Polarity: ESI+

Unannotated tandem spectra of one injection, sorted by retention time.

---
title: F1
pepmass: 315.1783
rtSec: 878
m_z: [74.940, 92.951, 109.067, 133.103, 140.017, 141.128, 150.134, 150.955, 169.005, 178.994, 204.178, 209.896, 218.987, 230.988, 235.921, 245.078, 253.917, 262.901, 263.908, 269.887, 269.918, 270.922, 278.873, 292.914, 298.104, 299.258, 313.202, 313.370]
rel_int: [39, 36, 36, 42, 36, 50, 44, 42, 37, 39, 40, 43, 47, 46, 37, 72, 37, 94, 40, 100, 62, 39, 44, 37, 47, 81, 69, 85]

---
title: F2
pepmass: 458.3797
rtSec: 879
m_z: [89.062, 117.959, 120.098, 121.068, 122.067, 133.085, 133.096, 145.043, 155.015, 163.111, 188.018, 205.117, 220.895, 229.129, 237.879, 315.179, 315.213, 315.228, 316.191, 356.828, 366.170, 367.126, 403.756, 437.034, 441.328, 442.324, 443.287, 455.832]
rel_int: [16, 16, 16, 16, 16, 38, 16, 19, 16, 16, 17, 16, 16, 16, 16, 73, 41, 29, 32, 18, 20, 19, 27, 20, 100, 27, 17, 17]

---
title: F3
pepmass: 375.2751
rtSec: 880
m_z: [131.087, 131.866, 142.079, 148.968, 152.044, 156.072, 163.150, 175.111, 179.049, 181.988, 211.151, 231.992, 237.056, 253.213, 257.919, 280.884, 281.711, 295.832, 315.153, 327.836, 329.008, 329.838, 331.937, 349.930, 351.814, 351.830, 369.891, 373.166]
rel_int: [56, 66, 64, 64, 56, 56, 66, 54, 56, 64, 54, 66, 66, 60, 54, 58, 72, 58, 62, 56, 84, 56, 60, 58, 100, 94, 56, 58]

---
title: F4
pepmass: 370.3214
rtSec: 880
m_z: [121.064, 125.095, 133.086, 133.977, 151.961, 155.106, 163.092, 165.091, 177.090, 184.889, 196.092, 207.027, 209.118, 211.111, 227.130, 228.152, 256.890, 271.905, 279.088, 283.110, 285.012, 296.301, 322.830, 331.224, 346.046, 346.904, 368.424, 368.445]
rel_int: [43, 12, 58, 16, 12, 12, 11, 63, 11, 20, 11, 12, 14, 12, 100, 13, 13, 12, 12, 14, 12, 12, 12, 23, 13, 12, 65, 29]

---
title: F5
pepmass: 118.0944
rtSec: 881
m_z: [77.915, 86.096, 89.907, 93.944, 105.948]
rel_int: [19, 100, 48, 94, 68]

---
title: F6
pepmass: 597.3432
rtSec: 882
m_z: [109.102, 153.130, 155.015, 182.958, 185.101, 189.001, 229.147, 235.207, 242.928, 263.237, 287.835, 313.268, 315.145, 321.204, 337.273, 337.312, 337.337, 338.280, 339.296, 355.129, 396.802, 402.752, 415.249, 456.734, 521.753, 553.713, 578.274, 579.882]
rel_int: [13, 7, 5, 6, 6, 5, 5, 6, 6, 5, 5, 12, 8, 7, 100, 6, 7, 20, 6, 6, 5, 8, 20, 6, 6, 5, 7, 6]

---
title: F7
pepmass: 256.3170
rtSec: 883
m_z: [94.066, 115.962, 117.959, 133.086, 133.974, 133.991, 135.969, 176.083, 182.093, 185.047, 208.886, 212.099, 224.984, 227.136, 228.892, 229.159, 230.888, 233.900, 233.922, 235.907, 239.151, 242.946, 246.904, 248.905, 249.884, 251.909, 253.908, 256.314]
rel_int: [14, 40, 14, 23, 14, 14, 19, 13, 17, 14, 14, 15, 14, 15, 33, 14, 17, 56, 14, 13, 13, 15, 41, 13, 13, 99, 13, 100]

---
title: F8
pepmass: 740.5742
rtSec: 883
m_z: [95.084, 107.084, 110.121, 127.035, 135.128, 157.114, 178.118, 189.163, 233.176, 263.241, 263.252, 271.126, 306.274, 306.329, 313.734, 322.731, 327.044, 406.160, 425.223, 447.202, 478.301, 559.484, 598.485, 599.509, 599.566, 600.506, 666.550, 738.493]
rel_int: [11, 20, 10, 10, 13, 12, 18, 10, 9, 11, 17, 10, 19, 10, 10, 11, 10, 11, 16, 12, 14, 10, 16, 100, 10, 57, 11, 16]

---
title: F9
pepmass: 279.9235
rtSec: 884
m_z: [85.025, 95.006, 107.092, 118.083, 121.029, 121.092, 123.034, 149.025, 149.046, 149.071, 150.026, 150.038, 150.052, 153.071, 167.034, 168.035, 170.993, 171.983, 173.049, 173.071, 173.099, 185.072, 202.031, 209.905, 219.031, 219.057, 220.056, 272.873]
rel_int: [2, 7, 2, 3, 15, 2, 2, 100, 8, 2, 8, 5, 3, 3, 5, 2, 2, 2, 6, 4, 2, 2, 2, 2, 3, 17, 3, 2]

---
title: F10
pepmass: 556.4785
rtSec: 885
m_z: [87.043, 124.107, 133.087, 137.076, 140.069, 177.114, 180.139, 221.154, 231.948, 238.004, 290.198, 308.141, 321.792, 348.077, 361.033, 371.229, 372.214, 372.219, 380.082, 387.182, 453.782, 458.790, 496.755, 508.140, 518.496, 536.898, 539.411, 556.484]
rel_int: [7, 8, 7, 7, 25, 12, 11, 7, 8, 7, 7, 7, 7, 7, 8, 100, 12, 15, 7, 8, 7, 11, 7, 7, 7, 8, 21, 9]

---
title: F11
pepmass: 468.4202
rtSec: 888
m_z: [89.058, 101.070, 116.985, 133.088, 153.095, 162.906, 177.112, 178.112, 178.901, 195.120, 213.164, 225.013, 226.898, 239.148, 241.085, 283.066, 283.174, 283.208, 284.182, 284.232, 291.034, 386.309, 396.796, 399.111, 409.093, 448.819, 451.363, 453.394]
rel_int: [6, 3, 3, 13, 3, 3, 4, 5, 3, 3, 4, 3, 3, 8, 3, 3, 100, 3, 12, 3, 4, 4, 3, 3, 3, 3, 9, 3]

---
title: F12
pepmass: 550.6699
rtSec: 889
m_z: [158.964, 169.103, 185.078, 218.012, 240.109, 240.904, 249.040, 264.161, 273.901, 293.137, 298.349, 299.350, 300.259, 302.249, 313.332, 341.157, 377.737, 385.170, 402.758, 413.097, 428.747, 434.995, 436.749, 479.681, 519.148, 535.476, 548.233, 550.678]
rel_int: [17, 17, 17, 21, 16, 19, 16, 18, 18, 17, 100, 17, 16, 16, 16, 21, 16, 16, 16, 15, 17, 19, 17, 16, 22, 30, 16, 22]

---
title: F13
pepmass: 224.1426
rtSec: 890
m_z: [80.061, 91.052, 93.070, 95.050, 112.072, 116.968, 116.985, 117.010, 119.052, 119.952, 121.064, 122.065, 132.957, 137.092, 139.147, 143.961, 148.962, 155.977, 159.948, 163.068, 165.055, 165.065, 165.944, 172.975, 177.957, 207.003, 211.062, 222.157]
rel_int: [16, 27, 100, 13, 13, 16, 17, 16, 13, 13, 30, 17, 17, 17, 18, 27, 31, 17, 17, 15, 90, 27, 13, 13, 24, 14, 14, 13]

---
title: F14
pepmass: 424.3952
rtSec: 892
m_z: [89.063, 101.093, 101.963, 107.068, 133.089, 167.033, 176.970, 177.104, 177.114, 181.974, 193.091, 194.112, 217.196, 231.091, 239.151, 257.167, 286.805, 295.227, 307.209, 313.224, 324.325, 349.303, 357.820, 359.194, 363.310, 373.286, 391.336, 392.305]
rel_int: [10, 6, 5, 5, 6, 5, 5, 7, 6, 7, 7, 7, 11, 7, 100, 5, 6, 6, 6, 6, 9, 6, 7, 6, 12, 10, 10, 5]

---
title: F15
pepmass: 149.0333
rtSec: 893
m_z: [89.059, 92.904, 93.030, 95.005, 106.907, 108.904, 109.028, 109.070, 111.044, 116.965, 118.968, 121.029, 121.046, 122.045, 123.954, 123.964, 124.037, 124.080, 124.966, 125.875]
rel_int: [11, 15, 23, 6, 22, 12, 13, 12, 6, 13, 18, 100, 27, 12, 27, 92, 4, 4, 7, 4]

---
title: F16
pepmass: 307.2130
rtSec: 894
m_z: [121.030, 121.039, 149.024, 149.053, 150.028, 167.036, 220.099, 287.240]
rel_int: [11, 4, 100, 2, 10, 11, 2, 3]

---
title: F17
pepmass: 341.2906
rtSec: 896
m_z: [121.088, 123.116, 145.065, 149.962, 155.035, 159.116, 162.108, 166.019, 186.127, 192.894, 207.031, 236.832, 258.187, 258.236, 260.242, 269.030, 273.075, 281.906, 295.888, 297.898, 301.074, 305.213, 309.114, 317.923, 318.125, 325.206, 326.120, 339.289]
rel_int: [27, 37, 34, 34, 29, 26, 27, 30, 25, 38, 33, 25, 30, 28, 33, 34, 30, 35, 30, 31, 27, 31, 33, 31, 27, 39, 27, 100]

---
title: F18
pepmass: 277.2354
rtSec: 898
m_z: [79.056, 101.059, 105.070, 109.099, 121.031, 121.103, 131.084, 134.096, 147.087, 149.024, 152.065, 161.135, 170.027, 171.036, 173.053, 173.079, 175.028, 175.150, 183.036, 187.074, 191.004, 193.122, 205.128, 219.058, 232.179, 249.219, 254.127, 272.913]
rel_int: [3, 3, 3, 3, 13, 3, 4, 3, 4, 100, 3, 3, 6, 9, 9, 3, 3, 5, 6, 3, 3, 5, 3, 43, 3, 4, 3, 6]

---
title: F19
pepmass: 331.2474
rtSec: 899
m_z: [108.055, 120.952, 121.087, 131.998, 137.101, 147.031, 159.188, 205.181, 227.062, 228.916, 229.985, 230.189, 247.203, 250.914, 251.176, 257.113, 269.101, 277.217, 278.219, 285.123, 286.217, 287.223, 295.198, 317.287, 319.229, 325.156, 328.965, 329.246]
rel_int: [42, 56, 52, 64, 60, 50, 40, 50, 64, 44, 86, 68, 48, 48, 58, 48, 62, 46, 56, 50, 46, 62, 44, 52, 46, 46, 46, 100]

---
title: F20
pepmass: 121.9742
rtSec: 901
m_z: [77.043, 81.073, 93.048, 95.057, 96.046, 107.077]
rel_int: [100, 61, 55, 73, 43, 63]

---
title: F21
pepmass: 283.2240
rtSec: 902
m_z: [109.105, 121.076, 126.968, 142.079, 168.037, 169.166, 171.081, 171.137, 172.040, 213.128, 213.151, 215.216, 217.105, 217.193, 222.872, 226.900, 227.145, 233.897, 251.914, 251.967, 256.890, 261.902, 261.914, 264.097, 269.922, 279.908, 279.926, 281.105]
rel_int: [10, 6, 7, 7, 9, 8, 41, 10, 8, 100, 8, 7, 8, 8, 9, 7, 6, 8, 16, 7, 8, 7, 9, 9, 17, 25, 11, 8]

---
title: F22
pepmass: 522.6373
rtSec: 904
m_z: [121.113, 125.002, 163.060, 190.902, 265.160, 268.305, 270.316, 271.323, 296.350, 298.350, 299.356, 315.805, 321.819, 322.826, 327.205, 372.794, 382.288, 399.784, 399.811, 477.190, 478.820, 479.820, 495.804, 495.829, 496.839, 509.404, 520.443, 520.692]
rel_int: [7, 8, 8, 13, 8, 8, 100, 13, 11, 87, 14, 10, 7, 7, 13, 7, 7, 8, 9, 8, 13, 9, 8, 22, 14, 12, 12, 9]

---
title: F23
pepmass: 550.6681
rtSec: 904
m_z: [87.046, 90.059, 113.058, 125.009, 133.094, 135.092, 178.114, 179.135, 184.076, 200.058, 221.138, 265.158, 281.015, 287.181, 296.314, 298.347, 298.364, 299.354, 299.965, 341.338, 377.309, 392.745, 406.257, 415.781, 415.980, 493.839, 535.441, 540.882]
rel_int: [8, 11, 9, 8, 8, 8, 9, 9, 18, 9, 14, 12, 8, 9, 9, 100, 19, 23, 8, 14, 8, 9, 11, 9, 8, 8, 9, 10]

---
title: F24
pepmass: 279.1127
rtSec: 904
m_z: [98.037, 121.025, 121.036, 121.044, 133.064, 142.117, 149.024, 149.044, 150.026, 153.067, 154.075, 155.024, 163.176, 167.034, 173.052, 173.056, 174.049, 175.083, 183.035, 190.049, 191.070, 201.048, 209.087, 219.061, 219.117, 220.065, 228.911, 272.941]
rel_int: [2, 4, 6, 4, 3, 2, 100, 6, 11, 4, 7, 2, 2, 3, 6, 4, 2, 2, 8, 2, 4, 8, 2, 32, 2, 9, 2, 2]

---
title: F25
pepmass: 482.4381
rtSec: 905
m_z: [89.058, 133.087, 177.114, 177.125, 178.120, 183.219, 202.113, 220.124, 225.041, 225.075, 226.040, 235.135, 239.142, 240.196, 271.262, 283.178, 283.199, 283.204, 284.180, 297.087, 299.069, 315.292, 340.207, 418.047, 441.302, 447.099, 465.375, 466.384]
rel_int: [6, 14, 7, 5, 3, 5, 10, 5, 9, 4, 8, 6, 5, 3, 3, 100, 12, 7, 13, 5, 7, 8, 6, 4, 5, 3, 24, 7]

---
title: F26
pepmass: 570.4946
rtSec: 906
m_z: [87.046, 89.059, 111.116, 122.083, 133.086, 134.094, 177.111, 181.155, 221.137, 221.149, 222.140, 239.153, 244.934, 264.285, 265.164, 265.215, 268.330, 282.282, 325.010, 353.210, 371.229, 371.277, 372.234, 373.239, 553.427, 554.440, 554.498, 554.527]
rel_int: [3, 12, 2, 4, 6, 2, 16, 2, 5, 2, 4, 3, 2, 3, 5, 2, 2, 4, 3, 3, 100, 2, 17, 2, 27, 10, 4, 10]

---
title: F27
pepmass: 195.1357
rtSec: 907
m_z: [89.037, 94.079, 107.048, 108.054, 122.093, 133.064, 134.068, 135.044, 135.073, 135.137, 135.167, 136.044, 136.059, 137.092, 137.981, 148.110, 176.071, 176.095, 179.076, 193.017, 193.138]
rel_int: [7, 4, 49, 5, 4, 7, 5, 100, 4, 4, 4, 10, 7, 4, 2, 5, 5, 5, 5, 5, 5]

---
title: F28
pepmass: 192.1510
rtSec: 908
m_z: [79.055, 89.040, 90.048, 94.043, 103.059, 105.070, 106.073, 107.050, 107.096, 108.033, 108.903, 109.063, 118.043, 121.966, 122.037, 131.909, 132.132, 133.063, 133.933, 134.065, 134.073, 134.954, 135.045, 135.054, 136.048, 163.109, 167.946, 179.045]
rel_int: [13, 38, 11, 6, 9, 100, 21, 33, 3, 4, 17, 6, 5, 6, 8, 5, 5, 94, 7, 15, 9, 4, 69, 29, 3, 5, 3, 6]

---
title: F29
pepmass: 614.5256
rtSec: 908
m_z: [89.060, 133.088, 167.055, 168.055, 175.032, 177.109, 183.171, 240.104, 241.094, 241.104, 287.002, 302.058, 355.077, 355.115, 356.071, 357.051, 357.075, 358.072, 359.061, 415.227, 415.256, 415.292, 416.257, 597.463, 598.464, 598.480, 612.187, 614.527]
rel_int: [33, 12, 13, 7, 9, 10, 7, 8, 13, 10, 8, 8, 7, 7, 14, 11, 21, 8, 9, 10, 100, 13, 11, 25, 11, 8, 26, 13]

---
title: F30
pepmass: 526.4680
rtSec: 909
m_z: [89.060, 133.086, 177.117, 184.074, 221.141, 239.143, 271.263, 283.175, 327.203, 327.256, 328.204, 328.241, 329.206, 495.836, 496.824, 509.411, 523.594, 523.606, 523.635, 524.369, 524.387, 524.603, 524.619, 526.461, 526.476]
rel_int: [10, 15, 11, 5, 5, 2, 2, 6, 100, 3, 7, 4, 3, 5, 2, 11, 16, 15, 2, 3, 4, 7, 6, 7, 5]

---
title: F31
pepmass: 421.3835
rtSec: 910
m_z: [93.032, 95.080, 109.083, 109.103, 113.059, 141.162, 149.022, 150.023, 150.056, 155.016, 167.029, 177.088, 225.981, 227.207, 237.995, 239.139, 239.150, 253.142, 273.260, 321.833, 338.814, 349.887, 362.891, 381.026, 381.050, 406.059, 407.139, 419.250]
rel_int: [22, 24, 19, 22, 24, 20, 100, 42, 20, 22, 22, 19, 22, 23, 24, 42, 33, 19, 20, 29, 19, 21, 24, 19, 21, 25, 19, 28]

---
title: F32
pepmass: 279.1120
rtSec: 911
m_z: [121.027, 121.039, 121.059, 122.040, 125.968, 129.069, 145.107, 149.023, 149.036, 149.047, 150.026, 150.044, 152.082, 153.099, 154.071, 167.041, 171.038, 173.051, 174.132, 178.096, 183.039, 191.066, 201.046, 201.057, 201.076, 219.056, 220.061, 263.135]
rel_int: [11, 10, 4, 5, 5, 5, 4, 100, 15, 6, 17, 11, 6, 5, 7, 13, 17, 7, 5, 5, 10, 6, 15, 8, 5, 49, 15, 5]

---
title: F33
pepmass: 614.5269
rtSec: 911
m_z: [89.060, 133.088, 161.078, 167.048, 239.094, 285.018, 286.011, 287.010, 299.058, 300.056, 301.061, 327.310, 355.073, 356.072, 357.066, 358.084, 365.986, 373.106, 415.243, 415.258, 416.249, 417.033, 579.525, 597.461, 612.181, 612.190, 612.485, 612.566]
rel_int: [54, 45, 27, 29, 42, 29, 26, 47, 76, 32, 29, 22, 37, 51, 89, 29, 22, 24, 27, 100, 31, 53, 32, 48, 70, 76, 29, 32]

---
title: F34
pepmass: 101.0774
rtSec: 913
m_z: [71.688, 82.044, 86.182, 90.624, 91.241, 93.588]
rel_int: [100, 26, 26, 26, 26, 26]

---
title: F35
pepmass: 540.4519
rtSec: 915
m_z: [89.058, 101.068, 101.096, 109.063, 123.116, 133.086, 140.069, 205.111, 217.120, 239.154, 257.241, 257.258, 257.274, 300.087, 327.203, 327.219, 327.235, 341.070, 355.196, 355.228, 397.364, 459.319, 495.400, 500.040, 507.106, 507.341, 523.393, 540.445]
rel_int: [17, 25, 15, 17, 15, 16, 16, 37, 16, 15, 34, 26, 35, 16, 66, 15, 30, 18, 19, 24, 21, 15, 100, 20, 16, 16, 31, 56]

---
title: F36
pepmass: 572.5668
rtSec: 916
m_z: [177.114, 203.096, 254.285, 264.267, 265.242, 265.257, 270.278, 271.091, 280.251, 282.277, 282.334, 283.268, 283.285, 284.281, 300.295, 314.274, 319.284, 371.232, 372.255, 473.202, 493.101, 536.515, 553.421, 553.439, 554.432, 554.517, 555.523, 570.461]
rel_int: [49, 9, 9, 42, 10, 13, 18, 17, 10, 81, 19, 12, 10, 11, 16, 13, 9, 90, 13, 9, 9, 18, 13, 15, 12, 100, 37, 21]

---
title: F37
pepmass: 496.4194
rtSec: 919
m_z: [129.076, 133.089, 155.182, 209.107, 227.131, 241.896, 255.961, 283.166, 287.145, 287.258, 295.290, 298.945, 308.200, 319.803, 319.834, 326.272, 331.310, 385.089, 401.798, 405.099, 450.380, 451.369, 477.324, 477.821, 478.894, 494.566, 494.838, 496.414]
rel_int: [14, 13, 12, 12, 14, 13, 13, 27, 16, 24, 13, 13, 12, 20, 13, 14, 13, 12, 12, 12, 15, 16, 14, 18, 13, 100, 26, 13]

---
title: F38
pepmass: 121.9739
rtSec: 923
m_z: [73.951, 79.954, 81.069, 93.059, 99.976, 106.065, 117.979]
rel_int: [15, 68, 72, 32, 55, 100, 65]

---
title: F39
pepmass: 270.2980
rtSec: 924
m_z: [81.073, 92.057, 97.105, 101.084, 126.079, 129.978, 133.084, 133.967, 136.078, 137.026, 137.049, 145.087, 158.154, 158.182, 159.157, 175.115, 176.174, 177.184, 184.088, 194.075, 196.968, 197.128, 199.876, 208.024, 218.218, 219.266, 241.994, 254.210]
rel_int: [5, 6, 7, 6, 5, 4, 5, 4, 5, 5, 6, 4, 100, 11, 13, 6, 6, 4, 5, 5, 27, 5, 6, 6, 5, 5, 12, 5]

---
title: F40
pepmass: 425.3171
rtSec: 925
m_z: [93.090, 100.077, 120.063, 125.134, 133.084, 149.024, 151.072, 157.099, 167.041, 174.011, 175.996, 179.139, 183.119, 199.939, 203.131, 205.144, 239.152, 258.266, 267.964, 270.282, 313.110, 316.984, 338.347, 355.173, 360.986, 382.109, 389.161, 423.143]
rel_int: [28, 22, 24, 28, 24, 55, 24, 27, 25, 24, 30, 28, 22, 27, 34, 24, 100, 29, 24, 29, 25, 33, 24, 23, 24, 24, 24, 45]

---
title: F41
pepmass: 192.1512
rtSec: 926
m_z: [79.055, 89.037, 90.045, 90.912, 101.116, 103.053, 105.072, 106.072, 107.049, 107.064, 107.082, 108.904, 123.967, 130.069, 133.063, 133.077, 133.086, 133.107, 134.050, 134.066, 135.044, 135.059, 136.046, 145.079, 147.120, 166.958, 167.984, 176.071]
rel_int: [25, 12, 7, 7, 11, 7, 92, 29, 47, 13, 8, 12, 12, 7, 28, 7, 7, 7, 9, 9, 100, 22, 9, 11, 8, 7, 7, 7]

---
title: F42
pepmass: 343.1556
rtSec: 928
m_z: [96.081, 133.087, 134.082, 139.990, 148.962, 162.092, 178.904, 181.074, 191.180, 199.091, 218.006, 231.098, 237.094, 249.882, 301.075, 301.151, 313.021, 313.036, 316.922, 320.094, 325.231, 327.053, 341.074, 341.236, 341.259, 341.273, 341.302, 341.406]
rel_int: [40, 35, 37, 33, 33, 29, 40, 28, 31, 41, 34, 28, 42, 40, 63, 35, 35, 100, 30, 31, 39, 61, 54, 29, 36, 89, 93, 28]

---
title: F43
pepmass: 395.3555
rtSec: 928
m_z: [83.083, 89.061, 93.078, 98.980, 107.063, 107.081, 108.074, 109.101, 119.089, 123.121, 125.129, 125.137, 133.085, 151.094, 157.101, 177.110, 193.104, 195.123, 200.873, 269.193, 298.225, 311.231, 377.315, 378.331, 379.317, 393.173, 393.303, 393.332]
rel_int: [8, 8, 8, 8, 13, 17, 8, 17, 13, 14, 9, 12, 15, 8, 8, 12, 8, 100, 8, 10, 8, 13, 11, 9, 16, 11, 17, 12]

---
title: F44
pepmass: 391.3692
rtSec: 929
m_z: [89.061, 95.086, 127.077, 129.055, 133.087, 149.025, 149.054, 150.027, 167.032, 177.112, 178.071, 181.130, 183.113, 183.213, 195.123, 195.162, 225.880, 232.907, 269.241, 269.985, 281.759, 287.145, 319.155, 327.091, 336.058, 360.309, 366.082, 376.352]
rel_int: [7, 7, 7, 7, 12, 100, 6, 10, 24, 6, 6, 6, 6, 6, 31, 5, 6, 5, 7, 7, 5, 6, 6, 5, 5, 6, 6, 6]

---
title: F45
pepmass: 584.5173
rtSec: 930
m_z: [95.086, 133.086, 141.128, 171.115, 177.147, 199.138, 201.125, 215.115, 233.181, 240.156, 248.241, 250.184, 266.178, 284.293, 299.822, 328.785, 343.142, 371.230, 371.250, 372.226, 372.244, 416.096, 426.401, 455.325, 459.329, 549.361, 567.390, 567.466]
rel_int: [5, 17, 6, 6, 5, 7, 5, 6, 5, 5, 5, 5, 5, 7, 5, 5, 5, 100, 11, 8, 6, 6, 5, 5, 5, 6, 8, 8]

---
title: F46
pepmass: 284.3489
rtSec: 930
m_z: [81.069, 109.099, 119.099, 150.985, 156.142, 161.100, 162.094, 169.101, 172.172, 180.091, 198.069, 207.119, 208.886, 210.027, 210.078, 210.877, 213.037, 219.899, 228.892, 233.225, 243.890, 244.086, 249.067, 250.911, 252.079, 265.247, 271.923, 279.907]
rel_int: [82, 94, 85, 100, 94, 74, 65, 91, 71, 59, 76, 79, 94, 65, 85, 74, 97, 74, 85, 65, 94, 71, 88, 74, 68, 76, 74, 62]

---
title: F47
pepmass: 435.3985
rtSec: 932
m_z: [98.987, 99.006, 133.087, 134.045, 151.173, 177.110, 193.012, 195.021, 205.102, 211.019, 219.052, 222.054, 227.233, 229.226, 239.150, 240.151, 279.193, 305.137, 306.153, 327.054, 328.062, 333.208, 358.226, 363.212, 399.098, 403.278, 418.110, 433.335]
rel_int: [21, 11, 16, 9, 9, 9, 100, 9, 10, 22, 16, 9, 10, 12, 32, 10, 10, 88, 14, 12, 11, 10, 10, 10, 10, 11, 14, 14]

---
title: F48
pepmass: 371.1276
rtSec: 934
m_z: [167.055, 247.172, 261.070, 268.977, 269.003, 283.030, 285.013, 286.005, 286.018, 286.997, 287.002, 299.061, 300.055, 303.022, 304.016, 323.075, 328.291, 355.066, 355.087, 356.064, 356.079, 357.074, 368.430, 369.302, 369.311, 369.333, 369.429, 369.444]
rel_int: [10, 9, 10, 46, 24, 10, 100, 19, 43, 16, 23, 18, 10, 18, 19, 10, 10, 62, 34, 22, 21, 32, 39, 33, 27, 11, 20, 13]

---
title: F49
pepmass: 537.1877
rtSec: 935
m_z: [83.084, 109.111, 221.131, 223.064, 225.039, 251.093, 270.242, 285.003, 285.019, 299.064, 300.304, 301.052, 303.022, 327.053, 327.208, 341.065, 355.073, 356.074, 357.081, 371.103, 371.161, 372.099, 373.072, 373.098, 383.022, 422.006, 479.245, 519.140]
rel_int: [8, 9, 9, 22, 46, 9, 13, 31, 21, 69, 9, 11, 11, 17, 42, 9, 53, 16, 13, 100, 13, 20, 12, 13, 8, 8, 30, 12]

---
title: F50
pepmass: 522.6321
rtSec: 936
m_z: [87.044, 140.077, 177.056, 177.106, 213.077, 213.160, 219.882, 257.260, 259.115, 270.314, 296.325, 298.346, 358.150, 399.793, 402.092, 427.287, 461.721, 477.833, 479.245, 480.223, 480.238, 494.839, 495.830, 496.829, 519.850, 520.359, 520.429, 520.501]
rel_int: [29, 14, 67, 10, 21, 11, 14, 11, 13, 30, 17, 100, 10, 29, 11, 10, 10, 12, 25, 12, 19, 18, 38, 16, 10, 13, 12, 16]

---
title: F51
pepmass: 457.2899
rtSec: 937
m_z: [81.069, 91.054, 163.080, 200.136, 202.066, 221.017, 245.982, 293.187, 299.978, 316.187, 326.803, 329.027, 343.135, 345.143, 362.060, 385.233, 387.061, 397.078, 400.127, 415.081, 415.305, 423.130, 424.139, 438.362, 441.325, 442.176, 445.062, 455.348]
rel_int: [22, 33, 21, 24, 24, 25, 21, 26, 21, 50, 22, 21, 30, 38, 24, 21, 32, 38, 24, 33, 34, 100, 28, 26, 50, 21, 25, 35]
